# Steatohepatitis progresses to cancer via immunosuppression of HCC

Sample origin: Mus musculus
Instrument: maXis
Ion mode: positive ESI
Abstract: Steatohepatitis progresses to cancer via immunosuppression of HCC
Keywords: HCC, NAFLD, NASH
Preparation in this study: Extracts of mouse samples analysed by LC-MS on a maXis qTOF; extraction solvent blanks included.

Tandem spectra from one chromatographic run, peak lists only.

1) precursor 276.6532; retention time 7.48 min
msms <- data.frame(mz = c(81.0698, 83.0860, 93.0785, 104.1084, 109.1004, 135.0892, 159.1231, 162.9468, 189.0097, 190.9252, 209.1495, 216.9749, 223.8448, 234.9703, 241.0989, 244.9395, 268.1577, 273.9877),
  intensity = c(483, 552, 483, 500, 1000, 500, 500, 500, 448, 448, 517, 948, 862, 483, 466, 466, 707, 828))

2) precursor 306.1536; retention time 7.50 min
msms <- data.frame(mz = c(91.0523, 104.1074, 157.0135, 171.0538, 184.0738, 212.2389, 213.2420, 240.0996, 245.1144, 258.0048, 277.1492, 282.0249, 284.0120, 284.0392, 286.1654, 289.7922, 296.0770, 304.2982),
  intensity = c(169, 214, 128, 105, 463, 166, 268, 118, 115, 128, 268, 105, 102, 169, 112, 105, 105, 1000))

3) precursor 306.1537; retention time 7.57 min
msms <- data.frame(mz = c(104.1051, 126.0207, 131.0020, 132.9866, 133.1004, 139.0382, 163.1522, 172.1486, 184.0728, 212.2325, 234.1254, 240.0843, 268.1495, 273.1800, 287.1046, 295.1612, 299.2388, 304.2971),
  intensity = c(82, 82, 164, 91, 94, 91, 103, 82, 126, 214, 158, 103, 103, 167, 199, 109, 88, 1000))

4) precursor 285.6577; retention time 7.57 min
msms <- data.frame(mz = c(101.0594, 104.9323, 112.0875, 139.0157, 153.0248, 166.1339, 200.1726, 228.9691, 233.9040, 240.1078, 246.9845, 252.9554, 267.2762, 268.2222, 268.2980, 269.2274, 271.9796, 277.1562),
  intensity = c(200, 418, 255, 291, 200, 327, 409, 418, 200, 300, 200, 491, 209, 227, 563, 227, 273, 1000))

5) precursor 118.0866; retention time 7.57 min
msms <- data.frame(mz = c(116.9683, 117.0678, 117.9316, 117.9567, 118.0862),
  intensity = c(104, 65, 32, 51, 1000))

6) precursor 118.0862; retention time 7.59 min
msms <- data.frame(mz = c(117.9377, 117.9632, 117.9816, 118.0550, 118.0864),
  intensity = c(79, 195, 137, 87, 1000))

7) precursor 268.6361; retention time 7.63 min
msms <- data.frame(mz = c(86.0946, 96.0897, 104.1082, 109.1004, 118.9197, 123.1170, 136.9297, 149.1324, 154.9950, 158.0431, 178.9185, 184.0354, 184.0722, 188.9424, 190.9598, 213.9571, 216.9821, 231.9519),
  intensity = c(471, 529, 500, 371, 357, 357, 414, 329, 386, 371, 343, 329, 1000, 500, 643, 857, 700, 886))

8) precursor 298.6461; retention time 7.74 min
msms <- data.frame(mz = c(81.0688, 83.0860, 137.1343, 143.0903, 184.0702, 198.9649, 210.9690, 219.2108, 221.1200, 236.9384, 240.1025, 248.9453, 252.2717, 254.9911, 263.2325, 281.2421, 282.2769, 286.1648),
  intensity = c(273, 479, 281, 281, 645, 397, 380, 273, 372, 306, 397, 289, 281, 339, 496, 364, 1000, 347))

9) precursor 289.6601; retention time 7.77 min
msms <- data.frame(mz = c(83.0849, 91.0497, 109.1028, 124.9977, 184.0752, 189.0051, 196.9306, 197.0633, 216.9719, 237.9922, 240.0976, 240.9565, 247.2439, 256.0071, 257.0061, 258.0204, 274.0119, 288.1385),
  intensity = c(265, 142, 161, 327, 611, 142, 188, 173, 154, 208, 1000, 154, 181, 292, 154, 188, 208, 431))

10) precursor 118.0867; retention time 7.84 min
msms <- data.frame(mz = c(116.0717, 118.0846),
  intensity = c(68, 1000))

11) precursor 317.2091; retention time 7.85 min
msms <- data.frame(mz = c(81.0715, 116.9841, 126.0201, 161.0813, 161.1334, 173.0883, 174.9326, 184.0725, 184.9479, 193.1211, 199.1104, 218.1635, 240.0996, 247.2418, 292.7888, 294.9088, 305.1696, 317.2095),
  intensity = c(67, 65, 57, 70, 54, 52, 57, 52, 59, 52, 57, 57, 78, 62, 65, 65, 140, 1000))

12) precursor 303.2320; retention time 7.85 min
msms <- data.frame(mz = c(91.0533, 93.0748, 95.0831, 109.1018, 117.0707, 119.0878, 133.1031, 169.1014, 173.1341, 183.1150, 184.0720, 189.1589, 201.1336, 246.9860, 267.2138, 285.2193, 290.1571, 303.2304),
  intensity = c(160, 157, 138, 109, 221, 179, 215, 157, 189, 228, 218, 144, 119, 147, 183, 234, 119, 1000))

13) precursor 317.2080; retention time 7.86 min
msms <- data.frame(mz = c(91.0555, 145.0602, 147.1184, 150.0601, 154.9473, 163.0790, 195.0343, 196.1770, 197.1715, 203.1237, 212.2042, 221.0414, 275.1438, 295.1477, 301.2150, 310.3156, 315.0720, 317.2074),
  intensity = c(52, 63, 66, 50, 52, 49, 49, 49, 63, 70, 54, 59, 80, 56, 50, 68, 50, 1000))

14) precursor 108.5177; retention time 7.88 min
msms <- data.frame(mz = c(87.0062, 96.0085, 97.5150, 98.5121),
  intensity = c(574, 181, 343, 1000))

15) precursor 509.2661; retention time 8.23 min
msms <- data.frame(mz = c(95.0865, 104.1086, 119.0826, 125.0031, 148.9969, 183.0414, 184.0736, 237.0874, 266.1887, 339.2883, 385.2777, 421.2619, 491.3628, 506.3483, 507.2487, 507.3039, 507.3616, 509.2610),
  intensity = c(155, 485, 153, 148, 263, 129, 696, 165, 125, 129, 115, 111, 136, 181, 132, 235, 139, 1000))

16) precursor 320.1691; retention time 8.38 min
msms <- data.frame(mz = c(99.0815, 130.9984, 135.0452, 149.1317, 181.0518, 184.0762, 194.9477, 199.9387, 230.1144, 256.0289, 258.0061, 258.0449, 267.2592, 274.0283, 277.1396, 314.0750, 316.0419, 318.2880),
  intensity = c(1000, 647, 912, 941, 912, 676, 765, 971, 647, 824, 853, 794, 736, 676, 882, 647, 794, 618))

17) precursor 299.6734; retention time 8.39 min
msms <- data.frame(mz = c(83.0875, 135.1177, 136.9329, 139.0471, 159.1187, 162.9285, 180.9555, 184.0538, 184.0767, 228.9753, 234.2257, 235.9403, 263.2025, 273.1442, 275.1783, 280.2288, 282.2759, 283.2876),
  intensity = c(411, 726, 685, 370, 466, 384, 534, 712, 1000, 384, 411, 397, 384, 603, 534, 794, 973, 507))

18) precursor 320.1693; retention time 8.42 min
msms <- data.frame(mz = c(81.0372, 86.1065, 109.1067, 113.0854, 139.9883, 180.9611, 199.9409, 219.2136, 225.9068, 262.1781, 283.1239, 298.1417, 301.0843, 301.2091, 308.6709, 309.1508, 310.1544, 316.0314),
  intensity = c(674, 565, 522, 783, 1000, 435, 478, 435, 543, 456, 565, 761, 456, 652, 543, 652, 565, 630))

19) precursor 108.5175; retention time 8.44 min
msms <- data.frame(mz = c(86.0077, 87.0034, 96.0137, 100.0125),
  intensity = c(661, 898, 1000, 475))

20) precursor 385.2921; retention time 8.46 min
msms <- data.frame(mz = c(108.0843, 125.1303, 127.1100, 130.1304, 143.0895, 157.0311, 203.1538, 213.8874, 245.0750, 260.1493, 308.7189, 325.1445, 355.1083, 366.3012, 383.2247, 383.3056, 383.3486, 385.2938),
  intensity = c(73, 42, 42, 54, 42, 49, 47, 52, 49, 59, 71, 63, 44, 64, 51, 56, 49, 1000))

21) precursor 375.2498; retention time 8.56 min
msms <- data.frame(mz = c(79.0529, 131.0918, 154.0587, 155.0850, 157.1003, 191.1464, 215.1380, 238.8699, 239.1836, 268.1775, 275.2035, 285.2240, 311.3225, 314.2120, 339.1757, 373.2433, 373.2889, 375.2545),
  intensity = c(141, 144, 84, 97, 87, 81, 87, 94, 104, 154, 81, 84, 131, 117, 117, 154, 124, 1000))

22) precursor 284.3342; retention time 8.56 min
msms <- data.frame(mz = c(130.0883, 132.1654, 145.0164, 151.1144, 165.1687, 167.1482, 169.1018, 178.9008, 186.1068, 191.1787, 203.9522, 208.8877, 230.9778, 261.8936, 263.1259, 265.2505, 266.1442),
  intensity = c(314, 214, 286, 486, 372, 1000, 500, 314, 457, 286, 314, 443, 243, 329, 757, 300, 400))

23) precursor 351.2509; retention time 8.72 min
msms <- data.frame(mz = c(91.0530, 148.0018, 151.1429, 169.0538, 184.0739, 187.1050, 219.0684, 246.0863, 293.2460, 299.0753, 310.1182, 315.1839, 332.2057, 334.1059, 337.2780, 349.1455, 349.2470, 351.2529),
  intensity = c(69, 71, 50, 71, 227, 67, 58, 50, 60, 52, 52, 54, 52, 86, 56, 63, 117, 1000))

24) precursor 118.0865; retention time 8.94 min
msms <- data.frame(mz = c(117.0761, 117.9549, 118.0571, 118.0863),
  intensity = c(185, 79, 113, 1000))

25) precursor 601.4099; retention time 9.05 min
msms <- data.frame(mz = c(95.0908, 119.0840, 145.1031, 148.0036, 163.1537, 184.0743, 189.1653, 199.1115, 255.1220, 259.2411, 297.2563, 358.2493, 407.3693, 408.3684, 584.3912, 598.3735, 599.3939, 601.4064),
  intensity = c(194, 162, 187, 282, 208, 296, 225, 162, 158, 172, 180, 239, 317, 155, 204, 229, 232, 1000))

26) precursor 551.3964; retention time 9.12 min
msms <- data.frame(mz = c(149.0115, 149.1333, 184.0746, 197.1201, 206.1209, 243.1464, 311.2244, 323.1808, 337.2047, 337.2776, 338.2039, 374.2572, 374.7611, 375.7654, 534.4321, 548.3613, 548.4128, 549.3704),
  intensity = c(125, 68, 494, 177, 92, 132, 59, 72, 466, 61, 212, 1000, 402, 119, 63, 101, 84, 172))

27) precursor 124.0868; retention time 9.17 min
msms <- data.frame(mz = c(83.0624, 124.0865),
  intensity = c(38, 1000))

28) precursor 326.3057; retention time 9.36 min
msms <- data.frame(mz = c(83.0841, 90.0535, 91.0549, 161.1325, 185.0993, 197.1339, 209.1119, 217.0541, 240.0983, 257.1454, 261.8819, 266.0830, 280.1558, 285.2778, 286.9656, 290.0545, 290.1599, 307.1866),
  intensity = c(838, 622, 838, 595, 568, 595, 649, 541, 649, 757, 649, 838, 622, 541, 514, 1000, 568, 568))

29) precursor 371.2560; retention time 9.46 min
msms <- data.frame(mz = c(99.0783, 111.1165, 125.0196, 133.0988, 134.1107, 192.0437, 237.2231, 240.1973, 245.2276, 312.0473, 331.1604, 337.2324, 351.6952, 367.2149, 369.2433, 369.2937, 369.3565, 371.2542),
  intensity = c(71, 76, 51, 78, 61, 61, 59, 49, 49, 78, 49, 47, 66, 78, 81, 47, 71, 1000))

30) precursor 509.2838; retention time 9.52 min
msms <- data.frame(mz = c(149.1340, 234.0921, 237.2255, 257.0773, 279.2404, 333.2663, 341.2212, 361.3096, 365.3001, 409.3615, 455.2724, 455.3784, 482.3084, 506.3438, 506.4363, 507.3120, 507.3535, 509.2869),
  intensity = c(42, 47, 51, 35, 42, 33, 40, 35, 49, 48, 33, 37, 37, 75, 49, 55, 39, 1000))

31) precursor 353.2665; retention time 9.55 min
msms <- data.frame(mz = c(95.0848, 119.0878, 123.1172, 137.1313, 155.1418, 179.0720, 184.0718, 245.2278, 251.1681, 255.0920, 263.2430, 264.2675, 314.1528, 316.1028, 328.2127, 336.2264, 351.2286, 353.2653),
  intensity = c(45, 27, 18, 18, 18, 25, 61, 27, 18, 19, 76, 42, 19, 54, 18, 22, 82, 1000))

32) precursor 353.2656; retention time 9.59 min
msms <- data.frame(mz = c(120.0079, 129.0922, 134.9876, 135.1092, 136.0043, 141.1306, 147.0845, 175.9100, 245.2264, 247.2474, 254.2822, 264.2683, 333.3229, 335.2991, 343.8121, 346.7975, 351.2378, 353.2635),
  intensity = c(76, 59, 76, 69, 57, 59, 61, 61, 122, 102, 65, 133, 57, 69, 59, 76, 251, 1000))

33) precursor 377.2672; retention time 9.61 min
msms <- data.frame(mz = c(92.1190, 117.0723, 175.1586, 181.0907, 219.0640, 232.0598, 244.1556, 263.1351, 287.2332, 288.2022, 293.1712, 340.2915, 362.2861, 375.2156, 375.2475, 375.2714, 375.3003, 377.2672),
  intensity = c(79, 74, 107, 84, 79, 66, 81, 79, 99, 74, 71, 71, 74, 115, 64, 69, 117, 1000))

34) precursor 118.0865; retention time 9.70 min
msms <- data.frame(mz = c(101.0602, 118.0867),
  intensity = c(101, 1000))

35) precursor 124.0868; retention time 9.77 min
msms <- data.frame(mz = c(123.9661, 124.0389, 124.0871),
  intensity = c(87, 1000, 901))

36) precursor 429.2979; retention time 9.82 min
msms <- data.frame(mz = c(81.0682, 85.0278, 98.9222, 120.0821, 127.0233, 165.0869, 166.0877, 203.1822, 213.1651, 224.1678, 226.1631, 355.1444, 376.2713, 376.7722, 408.7927, 427.2711, 427.3505, 429.2946),
  intensity = c(39, 109, 35, 130, 39, 50, 132, 46, 36, 38, 53, 35, 45, 54, 39, 78, 75, 1000))

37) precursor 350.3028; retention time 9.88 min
msms <- data.frame(mz = c(109.0988, 119.0440, 132.1037, 134.1057, 135.1208, 179.0365, 184.0756, 210.1239, 221.1526, 232.1198, 236.1421, 261.2216, 264.2698, 269.1073, 295.1175, 348.1673, 348.2563, 350.3039),
  intensity = c(36, 36, 38, 47, 47, 57, 55, 52, 36, 38, 33, 46, 52, 62, 32, 33, 141, 1000))

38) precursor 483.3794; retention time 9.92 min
msms <- data.frame(mz = c(81.0667, 141.0930, 239.2530, 277.2186, 283.0251, 321.2536, 344.3517, 374.3178, 404.0081, 417.2382, 447.0734, 464.2812, 465.3007, 480.5065, 481.2917, 481.3246, 481.3632, 483.3836),
  intensity = c(43, 42, 43, 45, 48, 48, 43, 45, 43, 45, 53, 64, 84, 51, 79, 93, 138, 1000))

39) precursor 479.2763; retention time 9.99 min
msms <- data.frame(mz = c(126.1021, 154.1211, 165.0885, 169.0859, 170.8526, 173.1398, 177.0500, 179.1006, 180.8817, 224.1756, 310.7111, 353.3026, 423.3617, 461.4011, 476.3871, 477.3275, 477.3893, 479.2793),
  intensity = c(122, 105, 105, 122, 142, 163, 180, 125, 108, 139, 115, 305, 129, 132, 112, 237, 356, 1000))

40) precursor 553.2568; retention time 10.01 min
msms <- data.frame(mz = c(109.1036, 149.1311, 152.9548, 184.0718, 195.1433, 203.1848, 292.0156, 320.2407, 419.1754, 493.2711, 504.3450, 533.3655, 537.4010, 537.4502, 550.3708, 551.2558, 551.3585, 553.2542),
  intensity = c(34, 42, 42, 44, 40, 40, 39, 37, 40, 41, 41, 46, 75, 40, 60, 64, 68, 1000))

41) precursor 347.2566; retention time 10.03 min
msms <- data.frame(mz = c(113.0496, 133.0970, 172.8994, 193.1588, 234.0449, 253.2561, 330.0629, 331.3087, 342.2527, 344.8220, 345.2359, 347.2594),
  intensity = c(137, 119, 115, 102, 80, 111, 84, 71, 133, 75, 438, 1000))

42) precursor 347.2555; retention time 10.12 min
msms <- data.frame(mz = c(81.0677, 84.0831, 86.0972, 131.0325, 142.0368, 160.0462, 164.1496, 196.0454, 209.1958, 233.0170, 266.1353, 276.1292, 324.1303, 345.2374, 347.2562),
  intensity = c(36, 28, 71, 84, 59, 45, 40, 38, 43, 31, 34, 45, 28, 155, 1000))

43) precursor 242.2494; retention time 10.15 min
msms <- data.frame(mz = c(226.0433, 242.2506),
  intensity = c(49, 1000))

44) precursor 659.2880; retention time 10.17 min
msms <- data.frame(mz = c(126.0148, 156.1259, 159.1224, 217.1894, 233.1771, 263.1461, 367.2155, 485.2338, 628.7432, 655.9102, 656.4055, 656.4849, 656.5381, 657.3929, 657.4813, 657.4946, 657.5515, 659.2888),
  intensity = c(32, 20, 26, 20, 20, 21, 20, 25, 22, 31, 48, 58, 24, 22, 77, 96, 33, 1000))

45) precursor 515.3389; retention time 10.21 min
msms <- data.frame(mz = c(112.0819, 191.1087, 208.1360, 209.1292, 234.0873, 235.0955, 247.1719, 263.1593, 319.2428, 337.2551, 436.1024, 498.2832, 504.7708, 512.3368, 512.5105, 513.3150, 513.3563, 515.3359),
  intensity = c(39, 35, 38, 34, 173, 73, 34, 34, 60, 37, 40, 36, 34, 46, 42, 279, 215, 1000))

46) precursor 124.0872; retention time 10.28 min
msms <- data.frame(mz = c(123.0572, 123.0894, 123.9647, 124.0409, 124.0854),
  intensity = c(107, 117, 79, 322, 1000))

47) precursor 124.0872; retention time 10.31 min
msms <- data.frame(mz = c(123.0937, 124.0390, 124.0868),
  intensity = c(125, 255, 1000))

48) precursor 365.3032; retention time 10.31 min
msms <- data.frame(mz = c(114.0271, 179.0810, 194.1059, 244.0378, 253.1546, 257.1435, 308.2182, 324.1353, 363.2848, 365.3066),
  intensity = c(36, 22, 53, 20, 40, 36, 42, 36, 137, 1000))

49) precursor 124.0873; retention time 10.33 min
msms <- data.frame(mz = c(107.0568, 124.0869),
  intensity = c(72, 1000))

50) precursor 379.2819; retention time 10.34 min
msms <- data.frame(mz = c(109.1022, 116.0699, 133.0827, 172.0827, 173.1252, 185.1361, 189.2314, 256.1690, 259.0906, 260.9125, 331.2088, 338.2048, 347.0452, 351.1587, 355.1957, 358.2373, 377.2838, 379.2870),
  intensity = c(112, 112, 68, 78, 161, 156, 151, 102, 78, 112, 132, 137, 83, 98, 112, 88, 107, 1000))

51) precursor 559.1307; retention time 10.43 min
msms <- data.frame(mz = c(95.0891, 171.1216, 225.0493, 228.0346, 289.2559, 326.2928, 357.0660, 371.0992, 435.3463, 461.3546, 487.3899, 541.3900, 556.1379, 556.3847, 556.4469, 557.3900, 557.4305, 559.1316),
  intensity = c(53, 66, 51, 47, 62, 58, 57, 53, 57, 68, 47, 96, 50, 109, 83, 211, 168, 1000))

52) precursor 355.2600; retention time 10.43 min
msms <- data.frame(mz = c(97.0467, 105.0005, 135.1185, 157.1222, 170.0061, 189.1126, 193.1953, 202.0989, 247.2440, 251.2779, 284.2771, 307.2622, 317.1175, 317.2079, 335.1560, 353.2663, 353.2918, 355.2609),
  intensity = c(73, 76, 58, 113, 55, 55, 87, 64, 84, 73, 55, 76, 78, 55, 81, 90, 81, 1000))

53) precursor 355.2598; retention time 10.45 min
msms <- data.frame(mz = c(130.9455, 185.1553, 211.0966, 227.1989, 245.1530, 249.1841, 265.2506, 283.2505, 294.1109, 294.9931, 307.9025, 319.2662, 320.2539, 331.3166, 336.3251, 353.2646, 353.3022, 355.2606),
  intensity = c(109, 126, 78, 102, 78, 119, 139, 82, 75, 102, 119, 75, 82, 95, 105, 197, 170, 1000))

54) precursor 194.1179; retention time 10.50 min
msms <- data.frame(mz = c(105.0376, 135.0463, 137.0983, 152.1415, 177.0763, 194.1196),
  intensity = c(124, 79, 89, 72, 86, 1000))

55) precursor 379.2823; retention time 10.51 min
msms <- data.frame(mz = c(83.0872, 86.0984, 116.0701, 124.9701, 156.1375, 179.1085, 195.0680, 203.0167, 227.1987, 297.1096, 332.8298, 334.1937, 339.1765, 355.1937, 356.1894, 357.1889, 377.3044, 379.2829),
  intensity = c(127, 114, 109, 114, 168, 109, 164, 195, 123, 123, 146, 109, 155, 304, 132, 268, 159, 1000))

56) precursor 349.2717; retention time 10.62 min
msms <- data.frame(mz = c(95.0869, 132.0419, 179.0293, 184.0750, 196.0635, 198.1065, 243.0356, 267.2149, 273.0838, 292.1082, 306.2407, 307.1159, 310.2909, 328.8785, 336.1817, 347.1786, 347.2607, 349.2726),
  intensity = c(87, 66, 51, 64, 61, 56, 41, 56, 64, 46, 64, 46, 41, 43, 31, 48, 189, 1000))

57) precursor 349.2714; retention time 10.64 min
msms <- data.frame(mz = c(103.0420, 125.0029, 153.1239, 168.1077, 178.0525, 184.0750, 187.1529, 195.0727, 197.1053, 242.1540, 255.2507, 308.9323, 347.1671, 347.2029, 347.2544, 349.2707),
  intensity = c(59, 62, 122, 53, 69, 135, 59, 92, 72, 72, 86, 89, 59, 59, 290, 1000))

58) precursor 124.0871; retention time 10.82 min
msms <- data.frame(mz = c(80.0484, 124.0881),
  intensity = c(42, 1000))

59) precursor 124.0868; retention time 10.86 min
msms <- data.frame(mz = c(83.0583, 124.0873),
  intensity = c(26, 1000))

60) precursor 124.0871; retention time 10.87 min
msms <- data.frame(mz = c(97.0208, 124.0879),
  intensity = c(30, 1000))
